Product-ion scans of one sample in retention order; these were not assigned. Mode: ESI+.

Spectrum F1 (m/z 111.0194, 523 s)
- large [20-100%]: 88.0058 108.9794

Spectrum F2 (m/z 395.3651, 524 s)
- large [20-100%]: 395.3600 133.0945 226.9568 377.3081 135.1134 123.1131 159.1158 95.0877 120.9829 165.1598 146.1056 147.1127 111.1148 347.7902 221.2324 239.1260 246.1550
- small [0-20%]: 215.1775

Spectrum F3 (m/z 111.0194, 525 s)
- large [20-100%]: 97.0106 107.0106 111.0205 109.0209 100.0136 98.0020 106.8482

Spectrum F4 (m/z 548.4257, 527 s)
- large [20-100%]: 115.1130 173.1532 117.0928 231.1898 539.9197 185.1319 540.4264 175.1329 348.2757 272.1954 249.2105 298.7397 214.1494 290.2468 81.0330 243.1739 542.3688 289.2012

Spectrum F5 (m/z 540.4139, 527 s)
- large [20-100%]: 115.1117 214.1550 291.2109 287.1595 305.2737 538.2794 173.1558 538.4606 537.4034 212.0019 116.1237 257.2264 243.1698 464.7833 538.8192 311.1648 327.7707 298.7273

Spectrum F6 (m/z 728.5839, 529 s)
- large [20-100%]: 711.5739 728.5793 133.0843 511.3630 275.2432 219.9571 406.3195 89.0551 97.0636 373.7642 725.6047 230.0321 309.2430 526.2824 380.4115 564.4368 138.8360 308.1254

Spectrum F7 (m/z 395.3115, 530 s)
- large [20-100%]: 395.3154 173.1177 367.1908 309.2816
- small [0-20%]: 140.0026 184.8865 211.1319 335.1107 172.1200 202.8949 121.1011 351.1723 209.0802 158.9556 372.1979 377.3316 366.9127 329.1619

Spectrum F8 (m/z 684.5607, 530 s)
- large [20-100%]: 682.5327 684.5538 329.2160 608.3829 664.4354 374.2641 647.4492 393.2156 245.1333 171.1460 668.5341 133.1015 228.2041 439.1896 448.9737 183.2157 324.8517 326.7787

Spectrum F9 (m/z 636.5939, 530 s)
- large [20-100%]: 636.5878 283.2633 309.2794 310.2825 311.2915 281.2433 623.5098 133.0877 300.7135
- small [0-20%]: 480.7808 284.2652 117.0877 384.8016 165.0915 576.8929 459.3103 95.0878 381.3272

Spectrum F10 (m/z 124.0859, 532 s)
- large [20-100%]: 124.0855
- small [0-20%]: 107.0621

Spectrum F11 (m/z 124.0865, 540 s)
- large [20-100%]: 124.0875 83.0588

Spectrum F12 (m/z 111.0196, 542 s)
- large [20-100%]: 89.0082 106.0177 93.9533

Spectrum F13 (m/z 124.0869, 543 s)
- large [20-100%]: 124.0863 124.0458 123.0603 123.0956

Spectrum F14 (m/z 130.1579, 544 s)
- large [20-100%]: 130.1616 111.0177 97.0126 120.0358 124.9619 98.9588

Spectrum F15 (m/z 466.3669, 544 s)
- large [20-100%]: 466.3694 283.2650 158.0271 149.0585 284.2803 267.1541 153.0858 269.2366 327.1848 214.1728 164.0816 163.0777 353.7361 127.1492 284.2534 243.8464 105.0334 327.7964

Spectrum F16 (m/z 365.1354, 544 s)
- large [20-100%]: 184.8905 365.1375 337.3816 127.1290 151.1489 363.2383 273.0642 319.9189 295.0934 347.3183 226.9525 321.0435 90.9789 225.8603 320.8726
- small [0-20%]: 299.1230 348.3170

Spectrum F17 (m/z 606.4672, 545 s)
- large [20-100%]: 309.2782 255.2283 173.1516 214.1570 284.2708 115.1107 212.1816 281.2480 256.2255 603.4007 233.1819 371.1820 600.4332 319.7375 175.1295 192.1698 184.8877 298.7401

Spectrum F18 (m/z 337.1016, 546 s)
- large [20-100%]: 337.1019 203.8984 202.8664 176.9706 319.2755 284.0288
- small [0-20%]: 157.0165 240.1477 295.9510 188.8989 254.2454 237.2117 224.2587

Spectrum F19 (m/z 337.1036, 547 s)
- large [20-100%]: 337.1005 302.2184 310.8918 132.9914 303.9731 259.9767 182.2242
- small [0-20%]: 138.0197

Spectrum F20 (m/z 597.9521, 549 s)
- large [20-100%]: 173.1584 117.0912 115.1093 175.1355 157.1236 115.1404 327.7600 95.0865 173.1934 231.1968 233.1720 299.1570 176.1414 185.1292 208.9105 261.1476 419.3164 189.2132

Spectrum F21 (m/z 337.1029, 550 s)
- large [20-100%]: 337.0996 224.9050 188.9043 182.1596 321.2676 291.1858 80.9433 184.8903 326.9077 155.1315
- small [0-20%]: 255.0320 223.8152 200.8526 335.1794 322.3268 151.0901 267.9667 114.0870

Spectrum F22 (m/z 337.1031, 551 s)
- large [20-100%]: 337.1008 190.9011 319.2899 161.8682 162.8990 320.2844 322.8332
- small [0-20%]: 82.9427 250.9212 271.1485

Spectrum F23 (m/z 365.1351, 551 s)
- large [20-100%]: 365.1343 134.0937 319.0831 89.0586 158.9548 182.9059 320.8610 319.2855 347.3337
- small [0-20%]: 247.8760 226.9545 170.9661 138.9059 228.1059 140.0657 197.8434

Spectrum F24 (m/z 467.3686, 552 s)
- large [20-100%]: 460.1444 252.8732 185.8969 109.0663 288.8190 360.9200 433.2950 218.9199 352.7862 159.1206 216.9215 284.8178 96.9263 195.1321 451.3808 265.9622 283.2515 184.8941

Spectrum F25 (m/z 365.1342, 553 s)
- large [20-100%]: 365.1386 116.0551 181.0905 97.1026 161.0145 90.9751 182.8953 252.8839 151.0924 226.9542 252.8491 118.9686 158.9628 137.9657 331.1876 317.7495 363.2799 184.8808

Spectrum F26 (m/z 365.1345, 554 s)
- large [20-100%]: 365.1378 279.2119 80.9508 185.9002 158.9656 226.9461 319.2864 227.9535 268.8953 180.8716 320.9225 109.0937 133.1015 162.9047 208.9021 252.8907 320.8727 325.3715

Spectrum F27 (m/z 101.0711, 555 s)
- large [20-100%]: 101.0695 99.0083 85.0399

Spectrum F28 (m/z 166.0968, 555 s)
- large [20-100%]: 124.0868 166.0955 125.0709 149.0714 148.0827
- small [0-20%]: 107.8948

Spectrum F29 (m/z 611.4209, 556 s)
- large [20-100%]: 255.2301 281.2424 611.4175 173.1534 309.2676 400.7690 608.5687 609.4481 214.1525 154.8421 609.5624 280.9619 321.8598 125.9773 371.1172 600.4191 267.0112 540.9495

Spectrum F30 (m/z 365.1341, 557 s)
- large [20-100%]: 365.1346 243.1080 251.0320 347.2937 226.9471
- small [0-20%]: 158.9630 182.8875 348.3169 90.9751 315.8146 351.2280 184.8914 349.2822 290.7147

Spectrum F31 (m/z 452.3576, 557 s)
- large [20-100%]: 80.9490 137.1266 222.1026 319.2188 209.0945 216.9253 163.1254 162.9097 413.2449 418.8364 161.0779 450.4489 133.0876 182.8983 82.9465 275.2563 407.3740 88.9763

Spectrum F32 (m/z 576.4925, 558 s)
- large [20-100%]: 576.4891 171.1458 215.0550 238.9078 184.8840 228.9538 255.2287 573.4291 558.7644 123.1131 132.9890 414.1302 479.3953 164.9204 185.8864 186.0898 218.9233 572.9220

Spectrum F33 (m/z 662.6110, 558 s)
- large [20-100%]: 309.2783 662.6196 421.3665 175.1265
- small [0-20%]: 234.1324 290.8230 299.7281 310.3170 310.2834 215.1483 283.2587 107.9649 281.2548 308.2578 313.1846 396.8423 270.2561 438.2673

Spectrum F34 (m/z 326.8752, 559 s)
- large [20-100%]: 158.9640 92.9731 311.2193 132.9845 257.0426 192.8760 265.2567 284.9108 90.9755 214.8716 220.8691 149.1369 190.8988 286.8940 280.8951 141.1244 279.8932 309.9112

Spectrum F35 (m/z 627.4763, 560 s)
- large [20-100%]: 269.7206 117.0938 115.1139 309.1942 272.1879 561.4360 417.7714 323.8350 171.1355 294.9330 109.1019 173.1525 97.0655 115.0723 243.1857 90.0616 349.7804 291.2201

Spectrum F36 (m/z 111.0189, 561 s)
- large [20-100%]: 100.0118 109.0190 98.0061 97.0078

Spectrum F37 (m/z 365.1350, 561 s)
- large [20-100%]: 365.1367 158.9602 90.9772 226.9503 252.8784 151.0904 184.8878 363.2592 196.8947 176.9260 193.0585 128.9512 196.8640 231.1433 275.0293

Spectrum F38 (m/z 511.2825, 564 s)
- large [20-100%]: 142.9380 511.2799
- small [0-20%]: 275.9364 134.0872 295.8864 133.0855 216.9196 106.9511 90.9771 173.1387 285.2332 167.1773 505.2859 394.8336 107.9733 226.9492 469.3167 144.9307

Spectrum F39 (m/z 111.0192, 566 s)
- large [20-100%]: 109.0250 98.9667 100.9182

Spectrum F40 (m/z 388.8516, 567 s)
- large [20-100%]: 387.2318 220.8689 284.8469 231.8597 272.9032 174.9323 320.2922 82.9421 80.9454 185.8946 184.8850 387.3011 157.9870
- small [0-20%]: 186.8879 161.7952 139.1804

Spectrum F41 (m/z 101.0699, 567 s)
- large [20-100%]: 101.0713

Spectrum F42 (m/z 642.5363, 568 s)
- large [20-100%]: 642.5313 640.9434 640.4410
- small [0-20%]: 269.2704 117.0964 311.2672 441.3238 89.0589 285.2768 115.1065 279.2253 271.2672 457.8291 309.2740 452.8575 504.8034 265.2601 341.3332

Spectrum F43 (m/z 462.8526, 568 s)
- large [20-100%]: 158.9680 226.9527 106.9552 177.1639 124.1190 90.9733 237.7389 426.4095 201.9927 256.1607 323.2238 296.8583 355.7695 420.4617 179.9798 195.1133 200.8501 352.7986

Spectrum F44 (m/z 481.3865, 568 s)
- large [20-100%]: 479.4177 99.1171 90.0655 190.9017 162.9124 117.0039 461.4176 311.0042 257.2041 296.8138 301.0103 157.1164 244.2472 366.8749 435.3730 360.7551 230.7776 357.8950

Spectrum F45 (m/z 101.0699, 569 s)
- large [20-100%]: 101.0699 101.0141 101.0846
- small [0-20%]: 100.1091

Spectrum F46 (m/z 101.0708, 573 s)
- large [20-100%]: 101.0696
- small [0-20%]: 100.6270

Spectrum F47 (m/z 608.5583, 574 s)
- large [20-100%]: 608.5591 283.2625 281.2506 118.9883 284.8068 255.2286 227.1618 227.2007 176.0991 282.2683 560.6744 199.0902 567.5015 123.1176 605.5347 133.0969 279.2583 90.9752

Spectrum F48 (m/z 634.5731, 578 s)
- large [20-100%]: 283.2607 634.5751 309.2812 281.2455 307.2637 199.1728 255.2307 362.9467 282.2559 632.4786 90.9771 153.1277 161.0275 632.4286
- small [0-20%]: 133.0832 451.7455 233.1694 241.2321

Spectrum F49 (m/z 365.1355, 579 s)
- large [20-100%]: 365.1369 226.9468 347.3273 184.8960 319.1976 158.9628 151.1122 348.2764 267.1671 311.1513 201.1544 349.3270 363.2020 90.9752 347.2643
- small [0-20%]: 299.1815 187.9059 226.9791

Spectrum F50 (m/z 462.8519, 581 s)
- large [20-100%]: 226.9494 268.9677 184.8938 158.9664 200.9069 261.1326 209.0779 127.1473 224.9745 336.3281 232.1027 185.8871 265.1927 350.8045 90.9799 195.1387 323.1458 202.8615

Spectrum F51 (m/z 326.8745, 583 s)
- large [20-100%]: 90.9761 158.9641 120.9849 188.0335 279.9125 325.2489 158.9853 278.1758 190.9122 192.0014 107.9647 282.9105 311.2067
- small [0-20%]: 263.8819 140.1199

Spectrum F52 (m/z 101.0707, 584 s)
- large [20-100%]: 101.0716 100.5133

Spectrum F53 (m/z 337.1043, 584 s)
- large [20-100%]: 337.1041 225.0246 305.6668
- small [0-20%]: 237.1384 335.2490 199.9832 151.0976 224.1487 200.9599 145.1222 190.9009 332.7350 148.9064

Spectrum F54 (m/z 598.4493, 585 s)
- large [20-100%]: 595.4866 598.4550 158.9612 226.9506 396.8071 595.8975 192.0652 459.4169 190.9126 277.8881 129.9825 217.0773 285.1760 427.7856 508.2124 524.3917 532.4572 206.1158

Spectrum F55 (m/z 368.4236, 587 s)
- large [20-100%]: 368.4230 184.8919 252.8708 341.7335
- small [0-20%]: 366.1392 122.1051 86.0954 226.9521 292.9052 322.9235 268.8334 202.8949 251.0385 234.8998

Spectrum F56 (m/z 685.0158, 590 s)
- large [20-100%]: 115.1104 173.1546 310.2227 215.1398 162.9073 289.2337 482.7487 101.0982 158.9706 185.1312 200.9542 290.2337 505.3304 598.3603 117.0866 302.8408 405.3225 549.4343

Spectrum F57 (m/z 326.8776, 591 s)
- large [20-100%]: 158.9632 261.8944 156.9597 187.0081 162.9026 325.1895
- small [0-20%]: 90.9764 262.9023 325.2145 259.1671 176.9765 237.1053 108.9901 284.8176 192.8737 251.9028 263.8864 235.9007

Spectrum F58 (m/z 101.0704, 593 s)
- large [20-100%]: 101.0717
- small [0-20%]: 100.6630

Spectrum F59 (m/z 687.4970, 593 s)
- large [20-100%]: 175.1334 233.1832 117.0894 173.1534 115.1126 180.1186 247.8270 345.1711 622.8124 185.1476 621.5381 231.1995 533.8669 358.8096 330.7403 348.2508 200.9432 270.2207

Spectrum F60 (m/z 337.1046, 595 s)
- large [20-100%]: 337.1024 111.0813 200.9548 319.2801 219.8625 184.8856 190.8986

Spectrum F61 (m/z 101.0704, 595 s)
- large [20-100%]: 101.0709
- small [0-20%]: 98.0057

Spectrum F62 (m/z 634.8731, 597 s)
- large [20-100%]: 309.2774 283.2607 307.2637 226.9510 430.9171 362.9200
- small [0-20%]: 115.1168 281.2429 311.2947 310.2726 446.9867 133.0828 408.2725 282.2448 302.8228 182.0869 187.1432 312.2929

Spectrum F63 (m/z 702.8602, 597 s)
- large [20-100%]: 699.5490 698.9908 102.0636 700.5298 238.9074 300.9645 164.0328 700.5702 700.9483 430.9219 698.7921 696.9593 300.9093 659.7771 498.9043 699.4913 264.8612 288.9239

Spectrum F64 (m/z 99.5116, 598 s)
- large [20-100%]: 88.0226 97.0080 97.0276 88.0033 79.0169
- small [0-20%]: 98.0074 89.0040 87.0035 96.8619 96.0104 96.9186 74.9361

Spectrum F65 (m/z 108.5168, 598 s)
- large [20-100%]: 98.0120 87.0038 89.0007 95.0102 97.0106 100.0079 90.9410 85.9995 88.0016 97.0283
- small [0-20%]: 101.1260 77.0026 106.0483

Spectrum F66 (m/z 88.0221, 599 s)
- large [20-100%]: 77.0008 79.0189

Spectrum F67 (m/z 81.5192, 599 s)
- large [20-100%]: 79.0179

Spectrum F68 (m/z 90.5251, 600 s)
- large [20-100%]: 88.0219 79.0176
- small [0-20%]: 87.0046 89.0248 88.9970 87.8679 88.0954

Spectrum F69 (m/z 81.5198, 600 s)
- large [20-100%]: 79.0170 78.1653

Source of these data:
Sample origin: Homo sapiens
Mass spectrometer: maXis
Clinical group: healthy
Time: week 9
Method: C18 positive ESI, maXis Q-TOF
Treatment: personal products resumed
Material: skin swab, Arm
Title: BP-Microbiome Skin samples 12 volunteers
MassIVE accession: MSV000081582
